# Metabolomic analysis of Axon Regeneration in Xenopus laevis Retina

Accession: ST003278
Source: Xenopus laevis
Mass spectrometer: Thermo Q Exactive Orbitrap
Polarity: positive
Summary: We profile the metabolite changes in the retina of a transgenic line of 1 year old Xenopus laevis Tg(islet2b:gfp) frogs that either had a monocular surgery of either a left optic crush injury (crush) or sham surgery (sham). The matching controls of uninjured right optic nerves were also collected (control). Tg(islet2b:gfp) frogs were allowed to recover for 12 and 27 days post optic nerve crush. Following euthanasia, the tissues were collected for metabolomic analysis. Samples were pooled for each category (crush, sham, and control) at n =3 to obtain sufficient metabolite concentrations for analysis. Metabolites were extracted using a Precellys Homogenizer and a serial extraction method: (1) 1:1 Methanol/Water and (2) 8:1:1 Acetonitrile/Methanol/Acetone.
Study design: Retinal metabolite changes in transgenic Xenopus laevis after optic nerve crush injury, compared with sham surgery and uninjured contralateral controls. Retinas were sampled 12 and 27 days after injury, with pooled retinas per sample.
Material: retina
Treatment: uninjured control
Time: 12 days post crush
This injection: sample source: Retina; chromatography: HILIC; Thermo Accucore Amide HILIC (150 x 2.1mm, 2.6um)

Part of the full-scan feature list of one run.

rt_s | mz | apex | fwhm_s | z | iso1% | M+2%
146 | 338.2433 | 2.6e6 | 4 | - | - | -
146 | 100.1124 | 2.6e6 | 4 | - | - | -
146 | 69.0454 | 2.4e6 | 4 | - | - | -
146 | 233.2009 | 2.4e6 | 4 | 1 | 22 | -
146 | 476.3057 | 2.2e6 | 4 | 1 | 25 | -
146 | 317.2146 | 2.1e6 | 4 | - | - | -
146 | 102.1280 | 2.1e6 | 4 | 1 | 6 | -
146 | 532.3834 | 2.0e6 | 4 | 1 | 31 | -
151 | 86.0968 | 7.0e6 | 5 | - | - | -
153 | 284.3308 | 2.2e8 | 5 | 1 | 20 | 2
153 | 104.1073 | 1.3e8 | 4 | 1 | 6 | -
153 | 332.3307 | 6.8e7 | 5 | 1 | 25 | 3
153 | 74.0971 | 6.5e7 | 4 | 1 | 4 | -
153 | 279.0930 | 3.9e7 | 6 | 1 | 19 | 2
153 | 337.2401 | 3.6e7 | 6 | 1 | 9 | 1
153 | 304.2994 | 2.8e7 | 5 | 1 | 23 | 2
153 | 102.0917 | 2.7e7 | 5 | 1 | 4 | -
153 | 256.2995 | 2.0e7 | 5 | 1 | 20 | 1
153 | 146.1175 | 1.9e7 | 5 | 1 | 7 | -
153 | 360.3619 | 1.5e7 | 5 | 1 | 26 | 3
153 | 298.3101 | 1.4e7 | 5 | 1 | 20 | 2
153 | 105.0426 | 1.4e7 | 4 | 1 | 4 | -
153 | 205.0793 | 1.3e7 | 5 | 1 | 11 | 4
153 | 88.1126 | 9.7e6 | 5 | 1 | 5 | -
153 | 180.0588 | 7.3e6 | 5 | 1 | 8 | 4
153 | 113.1076 | 6.6e6 | 5 | 1 | 7 | -
153 | 300.3257 | 6.3e6 | 5 | 1 | 18 | -
153 | 263.0886 | 5.7e6 | 5 | 1 | 19 | 5
153 | 352.1820 | 5.2e6 | 5 | 1 | 23 | -
153 | 133.0760 | 5.0e6 | 5 | 1 | 7 | -
153 | 125.1074 | 4.8e6 | 5 | 1 | 7 | -
153 | 346.3099 | 4.7e6 | 5 | 1 | 22 | -
153 | 318.2918 | 4.6e6 | 5 | 1 | 19 | 29
153 | 87.1003 | 4.3e6 | 5 | - | - | -
153 | 300.2013 | 3.9e6 | 5 | 1 | 11 | -
153 | 344.2274 | 3.5e6 | 5 | 1 | 14 | -
153 | 256.1751 | 3.3e6 | 5 | 1 | 9 | -
153 | 79.9903 | 3.2e6 | 4 | - | - | -
153 | 118.1228 | 3.2e6 | 5 | - | - | -
153 | 167.1542 | 3.1e6 | 5 | 1 | 8 | 9
153 | 282.3153 | 3.1e6 | 5 | 1 | 16 | 12
153 | 233.2010 | 3.0e6 | 5 | 1 | 15 | -
153 | 100.1125 | 3.0e6 | 6 | - | - | -
153 | 69.0455 | 2.8e6 | 5 | - | - | -
153 | 388.2535 | 2.7e6 | 5 | 1 | 15 | -
153 | 132.1019 | 2.5e6 | 5 | - | - | -
153 | 217.1045 | 2.5e6 | 5 | - | - | -
153 | 368.4246 | 2.4e6 | 5 | 1 | 28 | -
153 | 228.2684 | 2.4e6 | 6 | 1 | 16 | -
153 | 277.1137 | 2.3e6 | 5 | 1 | 23 | -
153 | 261.1306 | 2.3e6 | 5 | - | - | -
153 | 305.1566 | 2.2e6 | 5 | 1 | 13 | -
153 | 273.1669 | 2.1e6 | 5 | - | - | -
153 | 141.1385 | 2.0e6 | 5 | 1 | 8 | -
154 | 353.1447 | 2.9e6 | 5 | 1 | 26 | -
155 | 83.0609 | 4.2e7 | 6 | - | - | -
155 | 316.2114 | 1.9e7 | 6 | 1 | 17 | -
155 | 272.2581 | 6.7e6 | 5 | 1 | 16 | -
155 | 137.0456 | 2.6e6 | 4 | - | - | -
159 | 284.3304 | 1.1e8 | 5 | 1 | 20 | 2
159 | 332.3303 | 3.4e7 | 5 | 1 | 25 | 2
159 | 104.1072 | 2.4e7 | 4 | 1 | 7 | -
159 | 304.2991 | 1.5e7 | 5 | 1 | 21 | -
159 | 86.0969 | 1.4e7 | 4 | 1 | 5 | 2
159 | 337.2397 | 1.4e7 | 5 | 1 | 8 | -
159 | 256.2992 | 9.5e6 | 5 | 1 | 16 | -
159 | 360.3615 | 8.3e6 | 5 | 1 | 27 | -
159 | 316.2111 | 8.2e6 | 8 | 1 | 17 | -
159 | 298.3097 | 7.6e6 | 5 | 1 | 18 | -
159 | 146.1173 | 5.3e6 | 4 | - | - | -
159 | 105.0425 | 4.6e6 | 4 | - | - | -
159 | 102.0916 | 4.4e6 | 4 | - | - | -
159 | 300.3254 | 3.5e6 | 5 | 1 | 14 | -
159 | 324.1504 | 3.0e6 | 8 | 1 | 19 | -
159 | 263.0883 | 2.9e6 | 4 | 1 | 17 | -
159 | 318.2914 | 2.6e6 | 5 | 1 | 14 | 26
159 | 346.3096 | 2.4e6 | 5 | 1 | 25 | -
160 | 83.0609 | 1.3e8 | 4 | 1 | 4 | -
160 | 74.0970 | 1.6e7 | 6 | 1 | 4 | -
160 | 81.0452 | 1.4e7 | 4 | 1 | 5 | 1
160 | 137.0456 | 1.3e7 | 5 | - | - | -
160 | 279.0926 | 1.3e7 | 8 | 1 | 20 | -
160 | 836.5203 | 9.2e6 | 16 | 1 | 56 | -
160 | 123.0791 | 8.0e6 | 5 | - | - | -
160 | 82.0531 | 4.4e6 | 4 | - | - | -
160 | 87.0921 | 4.0e6 | 20 | 1 | 6 | -
160 | 272.2577 | 3.4e6 | 8 | 1 | 15 | -
160 | 102.0552 | 2.6e6 | 8 | - | - | -
160 | 205.0790 | 2.5e6 | 9 | - | - | -
160 | 97.0400 | 2.1e6 | 3 | - | - | -
161 | 83.0608 | 6.2e7 | 7 | 1 | 8 | -
163 | 178.0720 | 2.1e6 | 5 | - | - | -
164 | 83.0608 | 9.5e7 | 6 | 1 | 4 | -
164 | 154.0720 | 3.9e6 | 6 | - | - | -
166 | 137.0455 | 1.8e7 | 4 | - | - | -
167 | 83.0608 | 1.1e8 | 4 | 1 | 4 | -
167 | 95.0607 | 1.4e7 | 15 | - | - | -
167 | 82.0530 | 5.3e6 | 6 | 1 | 5 | -
167 | 182.1033 | 3.9e6 | 14 | - | - | -
168 | 83.0608 | 9.9e7 | 4 | - | - | -
168 | 74.0970 | 9.6e6 | 7 | - | - | -
168 | 178.0719 | 5.3e6 | 10 | - | - | -
168 | 838.5368 | 5.3e6 | 19 | 1 | 59 | -
168 | 86.0968 | 3.5e6 | 6 | - | - | -
169 | 83.0608 | 1.0e8 | 4 | - | - | -
172 | 83.0608 | 1.1e8 | 4 | - | - | -
173 | 81.0452 | 1.3e7 | 15 | 1 | 5 | 1
173 | 82.0530 | 5.8e6 | 17 | - | - | -
173 | 123.0790 | 5.5e6 | 7 | - | - | -
174 | 83.0608 | 1.0e8 | 6 | - | - | -
174 | 182.1033 | 5.9e6 | 15 | 1 | 8 | -
177 | 83.0608 | 9.7e7 | 3 | - | - | -
179 | 83.0608 | 1.0e8 | 4 | - | - | -
179 | 81.0452 | 1.3e7 | 6 | - | - | -
180 | 74.0970 | 1.0e7 | 22 | - | - | -
181 | 284.3303 | 6.8e7 | 9 | - | - | -
181 | 256.2991 | 5.6e6 | 9 | 1 | 19 | -
181 | 298.3096 | 4.4e6 | 8 | 1 | 22 | 4
181 | 154.0720 | 4.1e6 | 6 | - | - | -
181 | 178.0719 | 3.3e6 | 9 | - | - | -
181 | 104.1072 | 2.4e6 | 5 | - | - | -
181 | 333.3335 | 2.2e6 | 5 | - | - | -
182 | 83.0608 | 1.1e8 | 5 | - | - | -
182 | 878.5669 | 1.1e7 | 5 | 1 | 55 | -
185 | 86.0968 | 2.3e6 | 9 | - | - | -
186 | 95.0607 | 1.1e7 | 16 | 1 | 6 | -
186 | 123.0790 | 5.9e6 | 31 | - | - | -
186 | 154.0720 | 4.0e6 | 4 | - | - | -
186 | 130.1588 | 2.5e6 | 17 | 1 | 9 | -
186 | 166.0720 | 2.4e6 | 9 | - | - | -
187 | 83.0608 | 1.0e8 | 4 | - | - | -
187 | 806.5673 | 2.7e7 | 4 | 1 | 51 | 10
187 | 835.6019 | 6.3e6 | 4 | 1 | 27 | 7
188 | 780.5518 | 4.9e6 | 4 | 1 | 52 | -
188 | 782.5686 | 2.0e6 | 4 | 1 | 49 | -
189 | 83.0608 | 1.1e8 | 8 | - | - | -
191 | 279.0924 | 5.9e6 | 5 | - | - | -
192 | 878.5667 | 1.2e7 | 12 | 1 | 58 | -
192 | 100.1123 | 3.8e6 | 18 | - | - | -
193 | 82.0530 | 6.2e6 | 70 | - | - | -
194 | 81.0452 | 1.5e7 | 13 | - | - | -
195 | 95.0606 | 1.3e7 | 5 | - | - | -
198 | 806.5672 | 2.3e7 | 19 | 1 | 52 | -
198 | 834.5985 | 1.2e7 | 19 | 1 | 54 | -
198 | 804.5514 | 6.8e6 | 20 | 1 | 51 | -
198 | 832.5827 | 5.5e6 | 20 | 1 | 55 | -
199 | 83.0607 | 1.1e8 | 8 | - | - | -
199 | 74.0969 | 7.0e6 | 5 | - | - | -
199 | 100.1123 | 6.5e6 | 12 | - | - | -
199 | 248.2212 | 2.2e6 | 4 | 1 | 13 | -
202 | 780.5517 | 4.1e6 | 18 | 1 | 50 | -
202 | 758.5673 | 3.6e6 | 16 | 1 | 46 | -
203 | 732.5517 | 1.2e7 | 17 | 1 | 44 | 7
203 | 95.0606 | 1.1e7 | 9 | - | - | -
203 | 761.5864 | 5.1e6 | 18 | 1 | 23 | -
205 | 83.0607 | 1.1e8 | 10 | - | - | -
205 | 81.0452 | 1.3e7 | 6 | - | - | -
206 | 760.5831 | 1.1e7 | 18 | - | - | -
207 | 83.0607 | 1.0e8 | 5 | - | - | -
208 | 81.0451 | 1.4e7 | 8 | - | - | -
211 | 123.0790 | 5.3e6 | 4 | - | - | -
211 | 329.3152 | 2.1e6 | 6 | - | - | -
212 | 102.0551 | 2.7e6 | 71 | - | - | -
213 | 568.3381 | 9.0e7 | 5 | 1 | 34 | 6
214 | 83.0608 | 1.1e8 | 4 | - | - | -
214 | 81.0452 | 1.5e7 | 14 | - | - | -
214 | 95.0606 | 1.2e7 | 5 | - | - | -
215 | 100.1123 | 1.0e7 | 12 | - | - | -
215 | 301.2840 | 3.1e6 | 5 | - | - | -
217 | 526.2914 | 5.4e7 | 19 | 1 | 29 | 5
217 | 500.2757 | 3.8e6 | 18 | 1 | 27 | -
217 | 502.2913 | 3.2e6 | 18 | 1 | 27 | 5
220 | 81.0452 | 1.2e7 | 4 | - | - | -
221 | 494.3227 | 2.0e7 | 5 | 1 | 26 | 4
222 | 83.0608 | 1.1e8 | 10 | - | - | -
222 | 95.0606 | 1.2e7 | 13 | - | - | -
224 | 301.2840 | 5.7e6 | 5 | 1 | 16 | 1
225 | 568.3381 | 1.1e8 | 18 | 1 | 33 | 6
225 | 83.0608 | 1.1e8 | 8 | - | - | -
225 | 100.1123 | 1.3e7 | 9 | 1 | 6 | -
225 | 544.3381 | 7.2e6 | 20 | 1 | 32 | 5
225 | 329.3152 | 3.0e6 | 10 | 1 | 22 | -
225 | 543.3259 | 2.7e6 | 22 | - | - | -
225 | 570.3540 | 2.5e6 | 7 | 1 | 41 | 5
225 | 141.1383 | 2.1e6 | 41 | 1 | 8 | -
226 | 81.0452 | 1.2e7 | 7 | 1 | 6 | -
227 | 83.0608 | 1.1e8 | 4 | - | - | -
227 | 102.1279 | 1.5e7 | 7 | - | - | -
228 | 81.0451 | 1.6e7 | 18 | 1 | 5 | -
228 | 74.0969 | 8.3e6 | 13 | - | - | -
228 | 113.1073 | 3.0e6 | 5 | 1 | 7 | -
229 | 158.1536 | 2.4e6 | 5 | 1 | 8 | -
230 | 83.0608 | 8.8e7 | 4 | - | - | -
232 | 83.0608 | 1.2e8 | 5 | - | - | -
232 | 95.0606 | 1.2e7 | 17 | - | - | -
234 | 522.3539 | 3.5e7 | 20 | 1 | 29 | 5
234 | 542.3225 | 9.0e6 | 22 | - | - | -
235 | 83.0607 | 1.1e8 | 5 | 1 | 5 | -
235 | 496.3382 | 2.4e7 | 15 | 1 | 27 | 4
235 | 494.3226 | 2.1e7 | 14 | 1 | 26 | 4
